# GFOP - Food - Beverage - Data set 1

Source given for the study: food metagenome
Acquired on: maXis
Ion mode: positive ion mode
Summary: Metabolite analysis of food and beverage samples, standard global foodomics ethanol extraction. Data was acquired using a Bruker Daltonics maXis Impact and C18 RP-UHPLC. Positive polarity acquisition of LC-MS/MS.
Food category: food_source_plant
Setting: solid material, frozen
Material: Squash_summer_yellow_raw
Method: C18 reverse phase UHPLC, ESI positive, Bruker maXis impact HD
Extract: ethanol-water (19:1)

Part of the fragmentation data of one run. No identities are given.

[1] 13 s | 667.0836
mass/charge | Relative intensity (%)
353.0789 | 11
393.9687 | 4
540.0068 | 5
622.0295 | 100
623.0331 | 19

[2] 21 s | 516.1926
mass/charge | Relative intensity (%)
128.0705 | 62
129.0740 | 5
174.0761 | 100
175.0795 | 8
178.0707 | 11

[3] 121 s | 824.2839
mass/charge | Relative intensity (%)
107.0492 | 8
157.0475 | 13
185.0413 | 3
309.0951 | 3
319.0999 | 6
425.1420 | 100
426.1443 | 13
575.1610 | 2

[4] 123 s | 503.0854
mass/charge | Relative intensity (%)
107.0494 | 100
108.0539 | 14
162.9835 | 9
178.9803 | 5
180.9967 | 8
190.9583 | 4
196.9921 | 9
216.9800 | 5
234.9916 | 22
235.9914 | 7
252.9994 | 6
265.0131 | 4
275.0232 | 6
291.0004 | 4
291.9858 | 11
292.9955 | 37
293.9961 | 7
323.0206 | 11

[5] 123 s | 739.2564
mass/charge | Relative intensity (%)
107.0499 | 11
129.0291 | 3
157.0459 | 24
185.0406 | 5
309.0995 | 4
319.0986 | 9
337.0425 | 3
337.1038 | 100
338.1096 | 22
339.1117 | 3
363.1436 | 2
425.1413 | 92
426.1487 | 17
427.1548 | 4

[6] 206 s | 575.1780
mass/charge | Relative intensity (%)
185.0374 | 4
337.1043 | 7
413.1194 | 100
414.1241 | 27
415.1321 | 4
575.1755 | 57

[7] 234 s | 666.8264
mass/charge | Relative intensity (%)
102.0554 | 5
129.1004 | 14
137.0620 | 5
146.0626 | 9
186.1248 | 7
337.1136 | 5
472.3203 | 9
511.2328 | 4
540.0110 | 7
621.9327 | 4
622.0284 | 100
623.0357 | 19
666.8239 | 25

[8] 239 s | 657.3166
mass/charge | Relative intensity (%)
129.0516 | 38
137.0982 | 51
165.0910 | 39
267.1769 | 37
285.1846 | 100
313.1741 | 89
331.1823 | 58

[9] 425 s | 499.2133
mass/charge | Relative intensity (%)
104.1063 | 13
164.9640 | 14
172.9538 | 12
182.9735 | 29
184.0731 | 58
200.9834 | 69
218.9933 | 100
220.9886 | 11
239.0003 | 19
257.0114 | 54
275.0201 | 25
317.1784 | 68
318.1803 | 25
335.1895 | 97
336.1902 | 25
373.1997 | 11
382.9441 | 11
425.1744 | 30
453.1779 | 15
471.1852 | 38
481.2007 | 20
499.2129 | 31

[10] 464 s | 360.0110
mass/charge | Relative intensity (%)
88.0767 | 5
163.0745 | 6
340.3611 | 14
341.3668 | 3
358.3674 | 100

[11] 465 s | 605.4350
mass/charge | Relative intensity (%)
317.2851 | 16
318.2891 | 7
331.3025 | 2
337.1060 | 3
393.3528 | 4
425.3795 | 2
443.3864 | 2
477.3658 | 2
605.4263 | 100

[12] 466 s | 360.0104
mass/charge | Relative intensity (%)
88.0756 | 5
163.0712 | 4
314.3388 | 5
340.3570 | 12
358.3689 | 100

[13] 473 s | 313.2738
mass/charge | Relative intensity (%)
105.0345 | 34
149.0590 | 100
150.0603 | 5
313.2715 | 12

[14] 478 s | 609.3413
mass/charge | Relative intensity (%)
229.1446 | 3
467.3737 | 8
609.3411 | 100

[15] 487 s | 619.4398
mass/charge | Relative intensity (%)
287.9497 | 4
289.9435 | 6
291.9406 | 3
331.9543 | 9
351.9598 | 7
352.9461 | 4
353.9565 | 6
393.9708 | 20
395.9654 | 4
413.9766 | 13
415.9720 | 10
455.9887 | 17
457.9827 | 7
475.9930 | 24
477.9888 | 37
478.9869 | 4
494.0022 | 3
540.0061 | 100
541.0082 | 8
558.0156 | 38
559.0174 | 5
619.4391 | 67

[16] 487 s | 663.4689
mass/charge | Relative intensity (%)
184.0737 | 2
247.2059 | 3
622.0343 | 3
663.4641 | 100

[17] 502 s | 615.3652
mass/charge | Relative intensity (%)
109.1011 | 22
135.1185 | 11
155.1076 | 10
173.1215 | 6
174.1269 | 5
183.0426 | 9
229.1426 | 9
261.2216 | 8
335.2648 | 6
489.3562 | 100
490.3604 | 34
491.3645 | 9
613.4067 | 5

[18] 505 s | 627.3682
mass/charge | Relative intensity (%)
135.1184 | 7
183.0457 | 5
241.1463 | 10
261.2182 | 6
337.1041 | 5
479.9896 | 8
501.3582 | 60
502.3574 | 28
503.3670 | 7
541.0075 | 4
541.9996 | 10
543.0268 | 6
623.0302 | 9
624.0325 | 100
625.0421 | 21

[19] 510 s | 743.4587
mass/charge | Relative intensity (%)
79.0554 | 5
121.1000 | 11
148.9978 | 34
184.0735 | 61
185.0782 | 6
261.2232 | 5
263.2348 | 13
304.2634 | 5
306.2711 | 9
307.2759 | 7
337.2731 | 7
465.2402 | 7
595.4735 | 13
596.4811 | 7
597.4842 | 9
599.5043 | 100
600.4499 | 7
600.5086 | 45
601.5095 | 19
617.4566 | 38
618.4604 | 12
743.4685 | 40

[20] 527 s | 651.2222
mass/charge | Relative intensity (%)
337.1056 | 100
338.1052 | 16
339.1103 | 3
523.4001 | 10
524.4037 | 4

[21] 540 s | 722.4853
mass/charge | Relative intensity (%)
81.0707 | 3
95.0848 | 5
105.0697 | 3
109.1017 | 5
121.1002 | 8
133.1024 | 5
135.1166 | 9
145.0989 | 4
147.1160 | 5
149.1332 | 3
173.1349 | 4
183.0419 | 7
261.2244 | 16
317.2509 | 7
335.2573 | 15
576.5095 | 4
577.5139 | 9
578.5131 | 18
579.5095 | 3
595.4724 | 100
596.4759 | 42
597.4794 | 15

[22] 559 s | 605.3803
mass/charge | Relative intensity (%)
93.0691 | 4
109.1000 | 4
119.0863 | 4
121.1000 | 10
123.1146 | 5
139.1114 | 9
149.0982 | 4
183.0441 | 5
239.2363 | 13
241.1418 | 9
313.2792 | 10
467.3780 | 9
479.3742 | 100
480.3772 | 31
481.3849 | 7

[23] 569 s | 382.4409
mass/charge | Relative intensity (%)
158.1887 | 5
214.2464 | 4
382.4394 | 100

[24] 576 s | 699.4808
mass/charge | Relative intensity (%)
105.0706 | 5
131.0867 | 4
147.1173 | 2
337.2830 | 2
355.3012 | 8
367.2995 | 3
384.3268 | 100
385.3294 | 29
386.3310 | 4
401.3531 | 58
402.3575 | 17
573.4395 | 2
574.4191 | 3
575.4946 | 3
665.6002 | 44
666.6041 | 15
667.6003 | 5
699.4742 | 22

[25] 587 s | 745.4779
mass/charge | Relative intensity (%)
121.1016 | 4
148.9976 | 54
167.0059 | 5
184.0732 | 44
267.2693 | 4
304.2647 | 4
306.2787 | 5
307.2823 | 4
335.2568 | 4
465.2347 | 6
467.2532 | 6
597.4875 | 18
598.4934 | 11
599.4992 | 5
601.5191 | 100
602.5232 | 50
603.5267 | 14
619.4687 | 47
620.4722 | 17
621.4763 | 4
709.3796 | 8
745.4796 | 54

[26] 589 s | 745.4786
mass/charge | Relative intensity (%)
121.1007 | 4
148.9972 | 53
167.0087 | 3
184.0732 | 36
261.2212 | 3
267.2669 | 4
304.2627 | 6
335.2573 | 4
341.3051 | 3
465.2363 | 3
467.2533 | 4
597.4873 | 17
598.4944 | 8
599.4944 | 3
601.5185 | 100
602.5222 | 52
603.5252 | 13
619.4703 | 41
620.4724 | 19
621.4752 | 5
709.3818 | 6
745.4787 | 48

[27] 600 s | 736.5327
mass/charge | Relative intensity (%)
95.0850 | 1
109.1010 | 1
183.0405 | 1
261.2218 | 1
263.2393 | 1
277.1827 | 1
306.2789 | 2
335.2578 | 1
337.2744 | 2
482.3111 | 1
589.4478 | 1
597.4891 | 15
598.4909 | 3
599.5020 | 1
601.5261 | 2
609.4528 | 1
610.4548 | 1
611.4288 | 1
736.5341 | 100

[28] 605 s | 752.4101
mass/charge | Relative intensity (%)
148.9968 | 3
184.0732 | 36
185.0739 | 2
627.4591 | 2
709.3804 | 100
710.3853 | 47
711.3802 | 52
712.3835 | 23
713.3867 | 4

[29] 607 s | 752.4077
mass/charge | Relative intensity (%)
148.9967 | 3
184.0737 | 32
627.4572 | 2
631.4333 | 2
709.3811 | 100
710.3832 | 52
711.3809 | 50
712.3831 | 20
713.3933 | 3

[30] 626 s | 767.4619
mass/charge | Relative intensity (%)
184.0733 | 65
239.2376 | 12
240.2439 | 4
261.2206 | 10
311.2588 | 6
323.1942 | 5
325.2107 | 6
335.2591 | 10
336.2662 | 4
337.1030 | 5
415.2676 | 8
416.2776 | 4
465.2423 | 11
467.2444 | 4
487.2213 | 11
489.2309 | 7
571.4762 | 4
597.4855 | 15
598.4836 | 5
627.5272 | 6
765.4930 | 5
767.4620 | 100

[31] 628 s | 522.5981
mass/charge | Relative intensity (%)
270.3203 | 2
522.5977 | 100

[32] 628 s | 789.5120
mass/charge | Relative intensity (%)
184.0787 | 3
335.2589 | 6
337.2755 | 6
375.2516 | 3
597.4856 | 4
603.5336 | 4
604.5274 | 3
661.4032 | 3
664.6319 | 3
762.5067 | 3
763.0085 | 3
763.5201 | 3
785.5120 | 27
786.0139 | 100
786.1956 | 4
786.5136 | 56
787.0169 | 24
787.5231 | 6
789.5128 | 41

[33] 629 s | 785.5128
mass/charge | Relative intensity (%)
155.0120 | 4
183.0420 | 4
184.0734 | 100
185.0763 | 9
200.1245 | 4
263.2349 | 7
335.2571 | 4
337.2722 | 7
417.2465 | 5
475.2864 | 8
533.3253 | 5
591.3742 | 6
597.3840 | 4
597.4877 | 90
598.4909 | 36
599.4921 | 10
600.5040 | 3
649.4283 | 5
763.0105 | 3
782.5664 | 8
783.5760 | 8
785.5134 | 87

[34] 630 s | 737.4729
mass/charge | Relative intensity (%)
133.1017 | 4
135.1173 | 5
161.1338 | 5
183.0445 | 5
263.2387 | 7
275.1993 | 4
277.1785 | 7
277.2176 | 6
304.2662 | 7
306.2779 | 8
335.2586 | 8
337.2733 | 11
595.4819 | 4
597.4886 | 100
598.4894 | 27
599.4969 | 6
601.5168 | 6
611.4655 | 16
612.4691 | 9
613.4473 | 9
614.4492 | 3
735.4445 | 5

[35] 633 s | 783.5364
mass/charge | Relative intensity (%)
95.0885 | 3
121.1002 | 4
183.0415 | 3
184.0737 | 100
185.0759 | 5
190.9995 | 2
261.2190 | 3
263.2351 | 5
336.1536 | 2
336.2607 | 2
337.1646 | 4
337.2754 | 5
339.1622 | 4
595.4741 | 2
597.4881 | 67
598.4918 | 25
599.4867 | 6
659.4062 | 2
721.4797 | 2
722.4797 | 2
780.5498 | 4
781.5614 | 3

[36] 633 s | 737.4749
mass/charge | Relative intensity (%)
121.1010 | 4
149.1322 | 4
183.0432 | 8
184.0737 | 4
261.2217 | 6
262.2528 | 8
263.2381 | 8
277.1810 | 6
277.2169 | 4
304.2650 | 4
306.2781 | 11
335.2559 | 10
337.2740 | 9
595.4733 | 6
597.4886 | 100
598.4899 | 30
599.5002 | 7
601.5208 | 5
611.4681 | 15
612.4688 | 10
613.4408 | 8
735.4522 | 7

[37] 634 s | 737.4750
mass/charge | Relative intensity (%)
121.1006 | 5
135.1174 | 6
183.0417 | 11
184.0730 | 7
261.2205 | 4
262.2533 | 9
263.2343 | 7
277.1792 | 8
277.2147 | 4
306.2797 | 10
335.2603 | 6
337.2709 | 8
544.5165 | 4
595.4656 | 4
597.4866 | 100
598.4911 | 35
599.5027 | 8
601.5211 | 9
611.4619 | 25
612.4700 | 12
613.4496 | 8
735.4562 | 4

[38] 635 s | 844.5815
mass/charge | Relative intensity (%)
99.0780 | 3
117.0888 | 6
124.0882 | 18
125.0823 | 4
157.1251 | 4
175.1341 | 4
186.1193 | 5
244.1649 | 3
331.2049 | 3
389.2538 | 4
447.2853 | 4
465.2360 | 4
493.1465 | 3
505.3397 | 3
563.3749 | 6
597.4861 | 21
598.4933 | 9
621.4243 | 6
679.4561 | 7
737.5125 | 6
795.5467 | 3
844.5820 | 100

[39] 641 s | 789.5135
mass/charge | Relative intensity (%)
183.0428 | 2
184.0738 | 6
277.1792 | 5
278.1845 | 2
335.2530 | 3
385.2707 | 2
511.2946 | 6
533.2725 | 9
534.2740 | 4
575.5093 | 2
599.5005 | 2
603.5215 | 2
604.5485 | 2
613.4390 | 4
613.4843 | 4
614.4645 | 5
785.5132 | 2
786.0170 | 7
786.5111 | 4
787.0204 | 2
787.5341 | 3
789.5132 | 100

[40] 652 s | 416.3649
mass/charge | Relative intensity (%)
123.0787 | 3
150.0669 | 18
151.0754 | 100
152.0806 | 14
164.0828 | 3
177.0905 | 6
191.1066 | 19
192.1088 | 3
205.1220 | 3
416.3653 | 30

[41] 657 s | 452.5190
mass/charge | Relative intensity (%)
187.0374 | 22
452.5189 | 100

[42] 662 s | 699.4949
mass/charge | Relative intensity (%)
95.0871 | 6
109.0996 | 6
121.1011 | 5
123.1174 | 4
135.1152 | 4
148.9985 | 17
161.1291 | 4
183.0440 | 9
239.2373 | 6
263.2377 | 7
311.2595 | 5
313.2744 | 9
337.2706 | 9
570.4542 | 6
571.4697 | 4
573.4877 | 100
574.4195 | 4
574.4875 | 40
575.5009 | 30
576.5076 | 11
577.5110 | 6
696.4741 | 8

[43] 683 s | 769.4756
mass/charge | Relative intensity (%)
170.9772 | 3
183.0395 | 4
184.0736 | 9
195.0030 | 34
325.2136 | 13
326.2140 | 2
337.1697 | 5
337.2724 | 4
433.2137 | 2
467.2525 | 12
489.2362 | 8
490.2378 | 3
573.4907 | 8
574.4985 | 3
575.4985 | 3
596.4677 | 2
599.5032 | 27
600.5136 | 8
767.4737 | 11
769.4753 | 100

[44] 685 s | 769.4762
mass/charge | Relative intensity (%)
170.9834 | 3
184.0748 | 4
195.0031 | 28
263.2403 | 3
325.2094 | 14
326.2141 | 2
337.1469 | 2
337.2748 | 5
467.2512 | 6
468.2631 | 4
489.2303 | 10
573.4907 | 7
574.4916 | 4
595.4724 | 5
599.5029 | 25
600.5056 | 9
767.4736 | 14
769.4772 | 100

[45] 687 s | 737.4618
mass/charge | Relative intensity (%)
109.1005 | 5
121.1014 | 5
135.1191 | 5
148.9982 | 25
183.0414 | 6
263.2378 | 10
337.2749 | 8
571.4758 | 10
593.4627 | 20
594.4536 | 7
595.4672 | 5
597.4839 | 10
599.5052 | 100
600.5016 | 5
609.4548 | 15
611.4460 | 33
612.4396 | 15
613.4821 | 20
614.4875 | 8
719.4627 | 32
720.4742 | 13
735.4539 | 18

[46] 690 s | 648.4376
mass/charge | Relative intensity (%)
337.1044 | 42
338.1128 | 6
409.2692 | 4
438.2766 | 5
495.3221 | 3
563.3691 | 4
621.4149 | 4
648.4396 | 100

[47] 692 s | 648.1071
mass/charge | Relative intensity (%)
337.1050 | 48
338.1063 | 7
351.7259 | 4
438.2926 | 4
505.3373 | 4
554.3746 | 4
583.3971 | 3
648.1045 | 100

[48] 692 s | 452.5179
mass/charge | Relative intensity (%)
187.0373 | 12
452.5189 | 100

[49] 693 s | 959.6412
mass/charge | Relative intensity (%)
87.0439 | 6
99.0810 | 5
258.1642 | 5
319.2076 | 4
417.2458 | 4
475.2827 | 3
533.3253 | 7
563.3882 | 3
649.4230 | 5
707.4539 | 4
765.4999 | 4
766.5001 | 3
823.5080 | 3
823.5407 | 4
937.6614 | 3
957.1572 | 5
957.6773 | 5
959.6392 | 100

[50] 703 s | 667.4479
mass/charge | Relative intensity (%)
322.2046 | 4
394.7487 | 4
409.2700 | 5
452.2839 | 4
467.3152 | 3
475.2782 | 5
533.3324 | 6
539.3497 | 6
621.4202 | 4
646.4315 | 5
649.4224 | 4
665.5294 | 6
667.4481 | 100

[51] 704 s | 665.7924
mass/charge | Relative intensity (%)
87.0465 | 75
136.0618 | 48
331.1971 | 47
380.2467 | 48
409.2698 | 69
423.2576 | 52
452.2782 | 75
475.2844 | 100
481.3121 | 54
505.3348 | 54
510.8331 | 65
533.3358 | 53
621.4135 | 55
649.4030 | 56
651.7777 | 67
663.4581 | 73
663.5141 | 53

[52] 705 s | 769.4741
mass/charge | Relative intensity (%)
170.9799 | 5
195.0036 | 8
197.0039 | 1
325.2109 | 8
326.1833 | 1
326.2111 | 2
467.2559 | 8
468.2638 | 2
489.2347 | 11
490.2372 | 3
573.4877 | 2
595.4534 | 2
599.5047 | 4
600.5060 | 1
767.4717 | 7
769.4761 | 100

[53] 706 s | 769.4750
mass/charge | Relative intensity (%)
170.9810 | 3
184.0735 | 2
195.0025 | 10
211.0109 | 1
325.1645 | 1
325.2122 | 13
326.2125 | 3
337.2798 | 1
433.1985 | 1
461.2106 | 1
467.2554 | 12
468.2600 | 2
487.2235 | 1
489.2369 | 14
490.2433 | 4
573.4840 | 3
574.4980 | 1
595.4636 | 1
599.5007 | 2
767.4736 | 6
769.4746 | 100

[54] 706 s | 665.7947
mass/charge | Relative intensity (%)
313.2034 | 68
389.2468 | 68
409.2636 | 94
417.2511 | 100
423.2572 | 72
438.2898 | 82
452.7889 | 93
475.2870 | 96
505.3270 | 68
533.3247 | 69
563.3663 | 72
564.3791 | 68
603.3996 | 71
648.6268 | 66
651.7719 | 74
652.1014 | 99
663.4151 | 77

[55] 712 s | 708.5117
mass/charge | Relative intensity (%)
383.1443 | 5
439.2012 | 12
440.2102 | 5
495.2654 | 55
496.1978 | 5
496.2693 | 23
551.3297 | 97
552.3306 | 34
553.3359 | 5
581.4580 | 6
607.3920 | 100
608.3972 | 51
609.4008 | 7
663.4539 | 93
664.4569 | 40
665.4580 | 18
687.4798 | 10
705.4866 | 6
706.4731 | 8

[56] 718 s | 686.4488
mass/charge | Relative intensity (%)
365.2245 | 4
417.2466 | 5
422.2491 | 3
438.8040 | 3
452.2794 | 3
475.2878 | 3
481.3070 | 6
502.3681 | 5
510.3281 | 5
563.3807 | 3
568.3665 | 3
670.7890 | 6
671.1197 | 11
686.4508 | 100

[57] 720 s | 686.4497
mass/charge | Relative intensity (%)
359.1997 | 3
365.2188 | 4
394.2462 | 4
417.2478 | 4
423.2682 | 7
452.2905 | 5
475.2921 | 4
481.3039 | 4
533.3236 | 4
539.8578 | 4
591.3807 | 3
615.4988 | 4
649.4241 | 3
671.1222 | 5
671.4556 | 4
686.4502 | 100

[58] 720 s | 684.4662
mass/charge | Relative intensity (%)
365.2255 | 50
394.2350 | 35
394.7442 | 35
409.2686 | 35
481.8032 | 59
510.8337 | 36
615.5056 | 40
616.4955 | 46
670.7825 | 81
671.1248 | 100
671.4590 | 46

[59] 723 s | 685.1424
mass/charge | Relative intensity (%)
380.2446 | 25
409.2715 | 18
417.2432 | 18
423.2669 | 22
615.4941 | 100
616.4897 | 31
649.4156 | 18
670.7841 | 30
671.1192 | 24
679.4637 | 26
683.3633 | 19
683.4353 | 20

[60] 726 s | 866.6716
mass/charge | Relative intensity (%)
533.2559 | 40
534.2599 | 6
592.2698 | 39
593.2775 | 96
594.2793 | 15
866.6696 | 100

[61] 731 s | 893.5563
mass/charge | Relative intensity (%)
539.2419 | 100
540.2449 | 37
541.2495 | 9
583.2365 | 5
614.2568 | 4
615.2572 | 28
616.2618 | 12
617.2668 | 2
893.5549 | 45

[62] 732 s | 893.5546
mass/charge | Relative intensity (%)
539.2414 | 100
540.2455 | 36
541.2496 | 7
583.2333 | 3
614.2499 | 5
615.2575 | 29
616.2577 | 13
893.5565 | 39

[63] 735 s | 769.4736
mass/charge | Relative intensity (%)
170.9772 | 4
184.0718 | 4
195.0040 | 6
325.2100 | 13
326.2142 | 4
467.2523 | 13
489.2339 | 13
599.5039 | 6
767.4643 | 6
769.4758 | 100
